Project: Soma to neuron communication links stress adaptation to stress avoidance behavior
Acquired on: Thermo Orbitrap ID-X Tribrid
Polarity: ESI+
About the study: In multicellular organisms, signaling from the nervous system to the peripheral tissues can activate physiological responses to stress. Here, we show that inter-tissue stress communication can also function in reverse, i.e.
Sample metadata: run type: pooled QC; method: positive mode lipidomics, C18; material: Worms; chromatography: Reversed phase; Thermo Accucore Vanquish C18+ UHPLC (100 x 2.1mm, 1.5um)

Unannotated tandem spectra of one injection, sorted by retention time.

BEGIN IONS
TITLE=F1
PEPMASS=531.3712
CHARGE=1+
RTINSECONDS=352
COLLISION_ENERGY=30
59.060 100
88.112 16
113.060 9
338.086 8
END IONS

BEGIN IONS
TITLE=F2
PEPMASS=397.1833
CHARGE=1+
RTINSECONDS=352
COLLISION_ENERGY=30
63.422 76
76.987 79
106.588 83
113.834 86
123.081 82
188.743 76
209.079 100
211.553 88
END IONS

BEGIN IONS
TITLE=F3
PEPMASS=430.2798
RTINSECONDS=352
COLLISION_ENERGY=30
59.060 24
88.112 100
290.013 25
423.199 22
END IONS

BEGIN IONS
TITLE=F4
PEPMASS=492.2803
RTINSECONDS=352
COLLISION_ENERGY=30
55.979 25
59.060 46
102.127 100
134.527 28
END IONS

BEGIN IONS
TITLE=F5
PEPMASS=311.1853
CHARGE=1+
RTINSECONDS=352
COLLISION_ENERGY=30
54.652 83
58.200 87
63.323 94
64.387 90
69.410 90
95.086 94
146.718 84
237.109 100
261.859 94
END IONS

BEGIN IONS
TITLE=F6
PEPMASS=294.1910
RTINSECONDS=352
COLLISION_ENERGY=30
96.153 84
109.533 91
123.080 100
217.068 100
END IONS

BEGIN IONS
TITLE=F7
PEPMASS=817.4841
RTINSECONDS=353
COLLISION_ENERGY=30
86.096 3
125.000 3
184.073 100
185.076 11
END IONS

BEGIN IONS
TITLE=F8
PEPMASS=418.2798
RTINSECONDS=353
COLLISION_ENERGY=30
50.662 35
79.025 35
88.112 100
104.420 35
362.197 69
END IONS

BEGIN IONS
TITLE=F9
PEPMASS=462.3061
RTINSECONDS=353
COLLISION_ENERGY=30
59.061 36
88.112 100
102.127 50
184.775 30
213.093 27
237.080 26
248.008 29
END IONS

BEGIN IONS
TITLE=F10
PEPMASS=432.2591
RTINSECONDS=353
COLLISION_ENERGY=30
88.111 100
119.086 24
137.096 18
237.193 22
END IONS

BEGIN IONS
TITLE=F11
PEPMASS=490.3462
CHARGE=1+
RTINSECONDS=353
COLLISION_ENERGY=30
59.060 49
88.112 100
361.193 69
417.257 52
473.322 50
END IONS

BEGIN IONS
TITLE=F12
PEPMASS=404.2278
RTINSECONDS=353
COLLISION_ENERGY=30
65.828 29
88.112 100
115.580 40
187.893 33
271.182 33
END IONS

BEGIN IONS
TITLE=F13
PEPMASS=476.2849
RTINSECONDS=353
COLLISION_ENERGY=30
57.084 57
59.022 51
59.060 100
71.002 55
88.112 72
116.106 51
END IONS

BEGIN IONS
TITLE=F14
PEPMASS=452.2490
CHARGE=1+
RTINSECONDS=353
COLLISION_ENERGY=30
79.895 63
88.112 66
89.060 73
97.064 62
133.085 100
239.147 75
414.143 56
428.451 63
END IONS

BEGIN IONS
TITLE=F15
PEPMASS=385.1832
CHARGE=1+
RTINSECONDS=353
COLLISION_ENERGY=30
68.114 79
88.112 73
122.720 100
149.511 75
164.403 78
164.881 80
END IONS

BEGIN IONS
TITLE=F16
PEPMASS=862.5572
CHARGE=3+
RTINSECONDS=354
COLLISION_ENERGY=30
184.073 100
202.108 13
216.123 27
284.185 6
285.185 7
367.264 6
485.290 7
568.366 6
679.490 7
723.481 6
790.518 8
803.468 5
862.545 23
1201.223 6
END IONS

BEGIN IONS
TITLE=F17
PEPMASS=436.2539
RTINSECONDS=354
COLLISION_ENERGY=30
71.085 16
92.083 9
97.065 10
149.023 100
151.147 8
167.034 18
216.260 9
245.235 11
426.163 9
END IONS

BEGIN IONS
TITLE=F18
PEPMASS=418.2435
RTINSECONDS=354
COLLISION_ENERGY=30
53.063 25
77.960 27
88.112 100
97.065 42
306.859 28
END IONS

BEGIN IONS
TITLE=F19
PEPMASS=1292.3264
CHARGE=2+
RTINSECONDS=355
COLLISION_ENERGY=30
202.107 16
216.123 33
217.128 6
285.181 14
298.202 7
367.263 6
385.270 9
485.286 8
499.302 10
568.362 5
581.376 6
1292.329 100
2285.448 7
2399.504 6
END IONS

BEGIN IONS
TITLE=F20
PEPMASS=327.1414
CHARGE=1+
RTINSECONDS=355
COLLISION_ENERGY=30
56.032 100
64.207 94
END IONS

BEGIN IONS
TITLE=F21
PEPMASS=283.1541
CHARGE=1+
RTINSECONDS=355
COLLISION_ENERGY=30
57.148 100
93.523 92
93.785 99
128.174 88
138.242 97
END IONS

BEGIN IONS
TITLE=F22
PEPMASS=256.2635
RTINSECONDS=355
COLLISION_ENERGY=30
56.869 15
60.015 13
87.194 14
158.355 16
195.194 15
256.263 100
END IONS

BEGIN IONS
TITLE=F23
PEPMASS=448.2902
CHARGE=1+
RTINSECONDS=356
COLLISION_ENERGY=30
88.112 100
101.060 18
102.128 15
132.848 14
END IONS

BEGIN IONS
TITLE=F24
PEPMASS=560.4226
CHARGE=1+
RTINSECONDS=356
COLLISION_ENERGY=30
78.306 22
88.112 100
93.230 19
123.080 18
151.098 16
186.430 17
END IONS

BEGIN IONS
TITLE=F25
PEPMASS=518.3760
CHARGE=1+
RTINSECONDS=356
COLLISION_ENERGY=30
59.060 57
88.112 100
202.109 54
361.192 84
417.255 95
453.416 46
505.573 46
END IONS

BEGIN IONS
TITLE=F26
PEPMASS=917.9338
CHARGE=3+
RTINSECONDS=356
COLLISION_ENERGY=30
202.108 14
285.181 12
385.272 10
476.318 9
485.287 8
517.358 9
567.367 7
617.899 13
817.538 11
917.936 100
1151.729 10
1284.818 12
1285.317 8
1434.928 9
END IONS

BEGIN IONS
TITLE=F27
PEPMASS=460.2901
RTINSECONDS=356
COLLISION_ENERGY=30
59.060 45
72.929 34
88.112 93
97.065 42
102.128 40
109.855 37
119.086 100
187.042 35
402.208 46
438.442 35
END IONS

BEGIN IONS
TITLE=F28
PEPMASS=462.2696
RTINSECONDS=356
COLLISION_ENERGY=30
66.924 49
88.112 100
102.009 48
102.128 89
138.158 47
163.144 44
206.019 43
310.780 44
END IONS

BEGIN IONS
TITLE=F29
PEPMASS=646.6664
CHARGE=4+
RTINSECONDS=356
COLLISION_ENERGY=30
202.107 34
216.122 35
284.185 15
284.683 21
285.186 14
334.728 14
335.229 12
476.317 16
485.285 24
507.005 16
567.364 19
585.373 13
646.664 100
762.484 14
END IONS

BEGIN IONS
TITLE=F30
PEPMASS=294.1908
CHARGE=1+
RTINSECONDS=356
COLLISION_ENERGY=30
102.854 91
109.916 74
247.781 100
285.796 81
END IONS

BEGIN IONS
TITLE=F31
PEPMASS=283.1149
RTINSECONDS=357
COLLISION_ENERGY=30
51.103 91
55.507 100
63.350 80
66.417 88
114.282 84
231.680 95
END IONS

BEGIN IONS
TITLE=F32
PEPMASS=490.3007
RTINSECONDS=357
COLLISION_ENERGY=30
88.112 100
115.992 22
133.962 24
174.939 23
243.213 20
377.190 26
378.191 63
434.253 31
END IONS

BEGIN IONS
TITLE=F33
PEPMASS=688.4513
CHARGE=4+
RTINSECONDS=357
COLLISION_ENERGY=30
202.109 28
334.730 21
375.767 17
476.317 30
476.816 17
485.289 20
601.064 16
601.727 18
613.158 19
688.456 100
857.214 17
859.544 20
860.056 18
868.556 19
END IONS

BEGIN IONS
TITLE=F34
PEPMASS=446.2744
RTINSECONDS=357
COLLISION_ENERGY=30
63.107 25
82.310 24
86.516 27
88.112 100
90.719 23
125.925 21
152.632 22
END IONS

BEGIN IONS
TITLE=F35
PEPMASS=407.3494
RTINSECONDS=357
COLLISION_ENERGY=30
70.975 83
104.893 79
113.059 87
324.740 89
407.347 100
END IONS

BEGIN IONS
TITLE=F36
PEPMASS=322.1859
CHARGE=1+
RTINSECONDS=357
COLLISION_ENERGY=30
52.187 82
70.985 88
80.617 100
END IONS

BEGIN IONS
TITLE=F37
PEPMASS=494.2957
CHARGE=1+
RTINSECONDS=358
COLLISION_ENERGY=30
59.060 78
63.947 80
86.011 78
108.143 77
136.035 100
474.162 78
END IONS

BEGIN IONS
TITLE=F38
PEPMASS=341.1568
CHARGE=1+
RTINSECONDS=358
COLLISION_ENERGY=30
102.453 84
209.079 100
292.021 92
END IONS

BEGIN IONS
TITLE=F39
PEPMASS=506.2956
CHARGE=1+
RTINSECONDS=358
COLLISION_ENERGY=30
73.015 39
88.112 100
101.060 46
304.329 38
359.280 39
377.185 85
433.254 60
END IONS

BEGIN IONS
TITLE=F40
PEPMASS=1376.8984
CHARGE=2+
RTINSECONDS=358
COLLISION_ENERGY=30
202.108 7
285.182 7
385.268 12
467.350 7
668.443 7
751.533 5
816.147 4
1043.167 4
1225.807 6
1326.405 6
1376.905 100
2002.270 5
2286.445 5
2568.666 6
END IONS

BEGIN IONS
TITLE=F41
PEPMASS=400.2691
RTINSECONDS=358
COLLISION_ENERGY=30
88.112 100
99.987 41
102.128 62
133.047 38
154.954 41
167.202 36
END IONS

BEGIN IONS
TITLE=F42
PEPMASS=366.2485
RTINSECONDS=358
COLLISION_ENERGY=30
50.078 90
123.079 100
133.958 93
165.800 98
171.103 94
305.116 93
END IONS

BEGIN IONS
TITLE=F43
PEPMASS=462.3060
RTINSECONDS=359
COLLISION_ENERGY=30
59.060 50
79.002 34
88.112 100
102.128 57
139.916 41
443.421 36
END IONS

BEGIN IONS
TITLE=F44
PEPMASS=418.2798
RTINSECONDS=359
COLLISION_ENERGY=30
59.060 69
74.096 85
88.112 100
97.064 53
185.193 46
274.321 50
414.189 50
END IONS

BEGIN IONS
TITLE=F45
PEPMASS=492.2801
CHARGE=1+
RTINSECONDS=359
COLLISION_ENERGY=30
59.060 46
88.112 58
102.128 100
278.132 40
END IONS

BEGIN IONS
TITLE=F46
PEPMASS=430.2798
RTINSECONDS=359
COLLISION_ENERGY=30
87.407 32
88.112 100
103.203 36
118.393 34
END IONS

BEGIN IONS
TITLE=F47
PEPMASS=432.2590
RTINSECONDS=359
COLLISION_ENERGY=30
88.112 100
91.286 20
END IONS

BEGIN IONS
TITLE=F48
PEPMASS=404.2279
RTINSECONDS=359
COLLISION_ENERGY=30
88.112 100
99.044 47
122.054 39
122.939 38
193.938 37
END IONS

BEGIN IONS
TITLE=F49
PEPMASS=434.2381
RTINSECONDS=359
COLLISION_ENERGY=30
55.912 37
56.988 39
71.049 56
74.097 65
88.112 100
97.064 55
END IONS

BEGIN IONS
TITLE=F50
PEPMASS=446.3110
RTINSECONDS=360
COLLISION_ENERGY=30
59.060 52
62.996 39
88.112 100
99.044 46
102.128 49
296.868 37
END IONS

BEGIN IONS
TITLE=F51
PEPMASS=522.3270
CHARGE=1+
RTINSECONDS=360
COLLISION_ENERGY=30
88.112 100
244.016 80
294.216 77
296.305 84
328.877 73
END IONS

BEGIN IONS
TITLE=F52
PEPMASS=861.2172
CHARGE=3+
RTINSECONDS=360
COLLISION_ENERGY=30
184.073 76
184.169 19
202.108 26
216.123 40
284.185 16
285.182 22
367.261 13
467.317 14
476.317 21
485.287 19
768.461 18
790.178 20
790.515 16
861.223 100
END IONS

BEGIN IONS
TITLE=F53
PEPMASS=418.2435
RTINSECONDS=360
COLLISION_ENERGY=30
56.477 46
63.836 50
68.553 49
74.096 57
88.112 100
93.658 43
116.206 45
END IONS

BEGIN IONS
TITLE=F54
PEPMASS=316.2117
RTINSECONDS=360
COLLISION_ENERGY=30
50.214 48
60.370 52
75.081 59
76.683 50
78.624 58
88.112 54
92.695 58
150.666 62
316.209 100
END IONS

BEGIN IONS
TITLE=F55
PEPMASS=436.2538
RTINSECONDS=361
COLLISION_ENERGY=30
57.070 20
99.044 30
149.023 100
167.034 17
END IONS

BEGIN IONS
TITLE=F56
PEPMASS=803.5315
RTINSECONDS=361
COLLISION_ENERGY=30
84.080 2
86.096 5
125.000 3
184.073 100
185.077 24
186.078 16
768.493 6
END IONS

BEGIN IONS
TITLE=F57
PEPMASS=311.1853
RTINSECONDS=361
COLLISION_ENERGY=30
64.615 53
69.070 68
81.974 57
123.080 100
138.361 61
244.516 56
261.511 61
END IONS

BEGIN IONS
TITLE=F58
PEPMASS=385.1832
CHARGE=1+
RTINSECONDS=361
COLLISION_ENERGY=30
66.038 50
109.065 100
342.692 53
END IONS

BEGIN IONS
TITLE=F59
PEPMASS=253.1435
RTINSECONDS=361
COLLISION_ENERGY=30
54.736 100
71.177 89
71.183 87
80.013 98
END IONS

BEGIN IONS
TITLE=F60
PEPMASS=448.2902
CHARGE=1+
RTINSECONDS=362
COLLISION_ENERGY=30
66.256 23
88.112 100
98.647 18
98.966 24
120.829 19
131.955 21
END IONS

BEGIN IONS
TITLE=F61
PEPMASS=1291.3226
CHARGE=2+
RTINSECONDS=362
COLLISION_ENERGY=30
184.170 47
202.108 27
216.124 51
284.187 13
285.180 27
298.203 30
367.260 29
385.269 18
499.300 23
581.380 17
901.598 14
1099.702 14
1141.229 20
1291.336 100
END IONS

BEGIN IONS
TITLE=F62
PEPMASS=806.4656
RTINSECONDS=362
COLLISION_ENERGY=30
86.096 4
120.057 4
123.117 7
166.158 17
184.073 100
202.108 6
216.123 4
367.260 13
623.464 11
732.511 7
768.492 24
769.504 4
770.491 25
771.501 4
END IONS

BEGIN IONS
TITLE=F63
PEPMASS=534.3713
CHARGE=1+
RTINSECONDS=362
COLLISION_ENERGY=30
211.113 86
395.974 85
410.462 100
432.271 91
END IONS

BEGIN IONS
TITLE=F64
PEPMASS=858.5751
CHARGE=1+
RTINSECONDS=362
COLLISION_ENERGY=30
184.073 100
185.076 3
259.992 2
278.120 2
627.376 2
800.527 5
END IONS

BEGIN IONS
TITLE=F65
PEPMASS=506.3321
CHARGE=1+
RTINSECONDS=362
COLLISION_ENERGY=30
88.112 100
97.064 33
101.093 33
101.125 30
104.940 32
225.092 32
END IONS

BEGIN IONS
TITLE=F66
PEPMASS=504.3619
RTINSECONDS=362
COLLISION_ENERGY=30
59.060 39
88.112 63
228.766 38
279.074 38
319.207 32
347.177 100
403.239 72
END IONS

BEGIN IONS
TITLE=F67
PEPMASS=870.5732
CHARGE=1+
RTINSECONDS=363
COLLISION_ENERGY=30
93.982 7
114.943 7
125.932 7
184.073 100
195.024 7
687.498 12
END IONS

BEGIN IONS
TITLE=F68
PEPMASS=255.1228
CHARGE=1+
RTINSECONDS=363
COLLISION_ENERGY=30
52.444 100
54.050 80
59.669 81
63.296 86
93.895 83
105.045 79
END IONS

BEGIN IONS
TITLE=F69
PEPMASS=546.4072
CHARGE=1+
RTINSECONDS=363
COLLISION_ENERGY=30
88.112 100
97.898 7
164.863 5
202.106 6
304.880 5
354.352 5
END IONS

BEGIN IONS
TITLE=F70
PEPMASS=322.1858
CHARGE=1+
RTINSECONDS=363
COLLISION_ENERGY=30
117.810 100
130.144 81
298.613 94
END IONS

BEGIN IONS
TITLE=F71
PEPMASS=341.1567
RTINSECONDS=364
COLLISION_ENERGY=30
65.878 98
68.333 79
75.709 79
76.679 95
110.155 100
END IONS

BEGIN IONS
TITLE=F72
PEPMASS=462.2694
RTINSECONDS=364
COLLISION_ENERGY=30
70.762 77
88.112 95
95.121 74
102.127 100
137.505 75
END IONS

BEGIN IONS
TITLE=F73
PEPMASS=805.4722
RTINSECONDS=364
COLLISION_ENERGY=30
123.116 15
166.159 6
184.073 100
185.077 13
186.078 9
202.107 16
216.123 22
284.186 8
285.181 8
426.276 5
485.289 4
623.463 5
768.484 6
769.499 12
END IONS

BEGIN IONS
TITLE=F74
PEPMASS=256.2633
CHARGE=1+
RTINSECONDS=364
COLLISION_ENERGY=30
53.835 15
61.126 17
66.353 14
174.514 13
208.017 14
253.781 18
256.264 100
END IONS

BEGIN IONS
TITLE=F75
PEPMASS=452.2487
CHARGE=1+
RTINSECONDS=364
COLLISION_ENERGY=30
53.633 85
116.993 80
151.170 100
END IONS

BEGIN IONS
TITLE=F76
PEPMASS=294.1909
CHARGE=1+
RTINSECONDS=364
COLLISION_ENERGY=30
50.943 82
51.934 87
52.926 79
53.974 86
59.957 77
84.888 86
99.972 100
123.082 84
153.946 89
185.117 78
215.886 85
231.096 82
242.760 89
243.992 81
END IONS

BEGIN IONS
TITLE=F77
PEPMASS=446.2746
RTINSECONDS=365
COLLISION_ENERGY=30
50.069 33
88.112 100
102.128 50
109.093 37
123.081 34
428.339 37
439.377 36
END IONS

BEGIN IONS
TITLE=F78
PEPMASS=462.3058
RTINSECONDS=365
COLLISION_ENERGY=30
73.359 53
88.112 100
102.128 71
END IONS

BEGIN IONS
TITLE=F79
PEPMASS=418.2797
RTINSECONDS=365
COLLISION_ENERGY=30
65.642 58
88.112 100
122.926 55
144.514 61
181.485 55
324.860 60
END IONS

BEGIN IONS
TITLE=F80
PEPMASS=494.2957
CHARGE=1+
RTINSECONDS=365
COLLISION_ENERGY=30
96.683 87
148.652 100
169.005 85
190.779 75
484.378 79
END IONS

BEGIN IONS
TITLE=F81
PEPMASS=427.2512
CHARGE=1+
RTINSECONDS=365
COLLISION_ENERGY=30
88.112 35
210.991 36
229.228 31
309.044 33
375.889 31
427.250 100
END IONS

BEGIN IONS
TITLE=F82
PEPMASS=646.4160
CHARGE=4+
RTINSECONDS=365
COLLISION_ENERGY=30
209.018 22
216.121 30
231.100 19
334.737 22
592.637 27
593.388 24
646.413 100
END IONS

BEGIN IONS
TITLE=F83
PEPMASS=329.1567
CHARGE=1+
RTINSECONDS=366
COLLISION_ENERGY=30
86.937 85
246.844 100
246.966 93
317.950 90
END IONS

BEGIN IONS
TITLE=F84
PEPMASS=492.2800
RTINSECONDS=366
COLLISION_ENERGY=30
65.423 62
72.427 64
74.633 64
88.112 89
102.128 100
END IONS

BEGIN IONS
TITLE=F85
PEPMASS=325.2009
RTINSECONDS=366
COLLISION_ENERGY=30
62.752 100
80.423 81
95.498 88
98.626 94
END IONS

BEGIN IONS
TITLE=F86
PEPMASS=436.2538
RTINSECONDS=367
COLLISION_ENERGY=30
50.474 15
53.554 16
55.113 18
60.610 15
63.112 18
97.065 18
105.175 16
149.023 100
167.033 19
END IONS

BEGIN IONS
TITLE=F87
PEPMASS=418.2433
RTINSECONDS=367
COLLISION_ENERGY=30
74.097 53
88.112 100
99.044 56
99.980 48
113.059 55
179.862 46
198.215 46
233.936 52
END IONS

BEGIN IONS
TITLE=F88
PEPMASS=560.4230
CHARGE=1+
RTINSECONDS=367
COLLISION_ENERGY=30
102.128 100
225.165 40
293.919 38
555.138 42
END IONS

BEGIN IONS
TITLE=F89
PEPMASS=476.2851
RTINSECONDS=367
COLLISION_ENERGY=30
84.001 14
88.112 31
101.025 15
192.855 17
347.177 100
403.241 58
END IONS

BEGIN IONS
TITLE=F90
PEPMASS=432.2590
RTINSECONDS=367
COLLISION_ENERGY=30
88.112 100
166.134 34
191.226 27
204.180 31
224.244 35
END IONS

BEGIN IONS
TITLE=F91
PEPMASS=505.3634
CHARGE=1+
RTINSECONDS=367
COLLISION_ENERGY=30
59.060 72
88.112 100
165.971 50
211.663 47
END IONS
